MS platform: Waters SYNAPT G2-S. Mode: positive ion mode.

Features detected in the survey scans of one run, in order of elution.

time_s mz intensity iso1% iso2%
123 147.1171 4.1e3 - -
123 143.0853 3.3e3 - -
123 316.1571 3.1e3 - -
123 115.0547 2.4e3 - -
123 410.1820 2.4e3 - -
123 251.1796 2.3e3 - -
127 574.2197 6.0e3 - -
127 118.0869 1.4e3 - -
132 721.5030 7.3e3 48 -
132 713.4209 2.6e3 - -
132 664.4552 2.4e3 - -
132 277.1043 1.9e3 - -
132 305.1567 1.4e3 - -
132 826.5373 1.4e3 - -
132 687.3151 1.4e3 - -
132 393.2095 1.3e3 - -
132 803.5343 1.3e3 - -
132 780.1489 1.1e3 - -
135 821.5259 7.1e3 - -
135 818.5059 6.4e3 54 -
135 822.5324 6.4e3 - -
135 794.5076 5.0e3 42 -
135 122.0240 4.3e3 - -
135 321.1305 4.2e3 - -
135 288.2896 3.2e3 - -
135 693.1614 3.0e3 - -
135 389.1730 3.0e3 - -
135 666.1396 3.0e3 - -
135 194.1541 2.6e3 - -
135 327.2003 2.6e3 - -
135 316.2113 2.6e3 - -
135 376.2588 2.1e3 - -
135 849.5063 1.9e3 - -
135 316.3206 1.9e3 - -
135 237.1341 1.7e3 - -
135 634.1954 1.5e3 - -
135 429.3297 1.5e3 - -
135 217.1052 1.4e3 - -
135 434.3126 1.4e3 - -
135 453.1688 1.4e3 - -
135 836.6001 1.2e3 - -
140 298.0965 6.1e3 - -
140 232.0829 5.3e3 - -
140 167.1182 2.8e3 - -
140 485.3563 2.4e3 - -
140 677.1869 2.3e3 - -
140 843.5129 2.0e3 - -
140 565.3587 1.9e3 - -
140 652.1638 1.8e3 - -
140 437.2337 1.8e3 - -
140 444.3825 1.7e3 - -
140 167.9941 1.6e3 - -
140 740.5210 1.5e3 - -
140 212.2373 9.8e2 - -
144 211.1190 3.7e3 - -
144 181.1082 2.7e3 - -
144 650.1657 2.5e3 - -
144 824.5439 1.9e3 - -
144 550.2217 1.7e3 - -
144 124.0247 1.3e3 - -
144 724.0972 1.3e3 - -
149 784.4871 6.5e3 52 -
149 618.2801 6.2e3 41 -
149 822.5384 5.0e3 - -
149 612.1814 4.3e3 38 -
149 550.6270 2.8e3 48 -
149 446.3982 2.0e3 - -
149 705.1313 1.8e3 - -
149 537.1648 1.7e3 - -
149 258.2791 1.6e3 - -
149 670.3333 1.4e3 - -
149 671.3676 1.1e3 - -
149 686.3266 9.3e2 - -
153 764.5308 2.9e3 - -
153 687.2004 2.8e3 60 -
153 779.1478 1.7e3 - -
153 653.4089 1.5e3 - -
153 445.2919 1.5e3 - -
153 489.3160 1.4e3 - -
153 296.2945 1.3e3 - -
156 428.3724 5.3e3 - -
156 466.2593 2.9e3 - -
156 486.5023 1.7e3 - -
156 791.5525 1.6e3 - -
156 429.0875 1.5e3 - -
156 762.2155 1.4e3 - -
156 463.2025 1.3e3 - -
156 356.0705 1.1e3 - -
156 302.1430 1.0e3 - -
161 426.3571 6.6e3 29 -
161 122.0719 5.0e3 - -
161 514.3037 4.2e3 - -
161 522.2858 4.1e3 - -
161 466.2647 3.9e3 - -
161 534.2277 3.5e3 25 -
161 533.3407 2.8e3 - -
161 646.3337 1.8e3 - -
161 282.1193 1.5e3 - -
161 562.2619 1.2e3 - -
161 450.3549 1.1e3 - -
165 466.2781 7.6e3 - -
165 424.3414 7.4e3 26 -
165 400.3410 4.7e3 - -
165 395.2545 3.7e3 33 -
165 536.1641 2.7e3 - -
165 818.5657 2.6e3 - -
165 577.3641 1.6e3 - -
165 847.5502 1.3e3 - -
165 463.1676 1.3e3 - -
165 342.1730 1.2e3 - -
165 203.1454 1.1e3 - -
170 484.2484 5.6e3 31 -
170 420.2197 5.3e3 29 -
170 352.1574 5.2e3 28 -
170 354.1728 5.0e3 - -
170 411.2286 4.9e3 31 -
170 141.0703 4.9e3 - -
170 229.1574 4.7e3 - -
170 293.2259 4.5e3 - -
170 225.1639 4.5e3 - -
170 165.0702 4.2e3 - -
170 179.0858 4.2e3 - -
170 733.5544 4.1e3 - -
170 463.3034 4.1e3 - -
170 295.2052 4.0e3 - -
170 368.1884 3.6e3 - -
170 169.1010 3.6e3 - -
170 171.1168 3.6e3 - -
170 500.2216 3.2e3 - -
170 181.1031 2.8e3 - -
170 603.3663 2.7e3 - -
170 178.0779 2.6e3 - -
170 194.1094 2.3e3 - -
170 768.5574 2.2e3 - -
170 185.0952 2.0e3 - -
170 408.2196 1.7e3 - -
170 444.2553 1.7e3 - -
170 263.1792 1.7e3 - -
170 340.1572 1.5e3 - -
170 251.1790 1.5e3 - -
170 767.5396 1.5e3 - -
170 539.2404 1.4e3 - -
170 281.1895 1.4e3 - -
170 184.1212 1.3e3 - -
170 616.1752 1.3e3 - -
170 235.1488 1.3e3 - -
170 745.5548 1.3e3 - -
170 328.1573 1.2e3 - -
170 470.3227 1.1e3 - -
170 322.2117 1.0e3 - -
174 211.1478 5.4e3 - -
174 157.1010 4.3e3 - -
174 227.1799 3.8e3 - -
174 152.0622 3.8e3 - -
174 822.5613 3.6e3 - -
174 243.1739 2.5e3 - -
174 596.3349 2.5e3 - -
174 277.1948 2.2e3 - -
174 466.2910 1.8e3 - -
174 241.2352 1.7e3 - -
174 156.0931 1.6e3 - -
174 249.1632 1.5e3 - -
174 640.3418 1.1e3 - -
174 624.3514 9.6e2 - -
179 595.2111 7.5e3 - -
179 197.1305 7.3e3 - -
179 516.2999 6.0e3 - -
179 238.1302 2.3e3 - -
179 215.1419 1.9e3 - -
182 125.0715 3.2e3 - -
182 169.1338 2.6e3 - -
182 289.0334 2.4e3 - -
182 139.0868 2.2e3 - -
182 693.1618 1.9e3 - -
182 618.2770 1.8e3 - -
182 143.0308 1.8e3 - -
182 532.3062 9.5e2 - -
186 498.2373 1.9e3 - -
186 454.2117 1.8e3 - -
186 410.1863 1.5e3 - -
186 501.2299 9.7e2 - -
186 515.5372 9.7e2 - -
191 263.0960 2.9e3 - -
191 670.3694 2.8e3 - -
191 525.2889 1.3e3 - -
195 552.4003 6.4e3 34 -
195 366.1725 3.7e3 - -
195 572.3689 3.3e3 - -
195 696.4340 1.9e3 - -
195 209.1719 1.2e3 - -
200 550.3853 7.1e3 34 -
200 538.3847 5.4e3 38 -
200 503.2610 3.5e3 - -
200 686.3404 2.3e3 - -
200 507.2462 2.0e3 - -
200 525.3129 1.7e3 - -
200 531.3088 1.6e3 - -
200 740.4638 1.6e3 - -
200 302.1409 1.4e3 - -
200 253.1179 1.2e3 - -
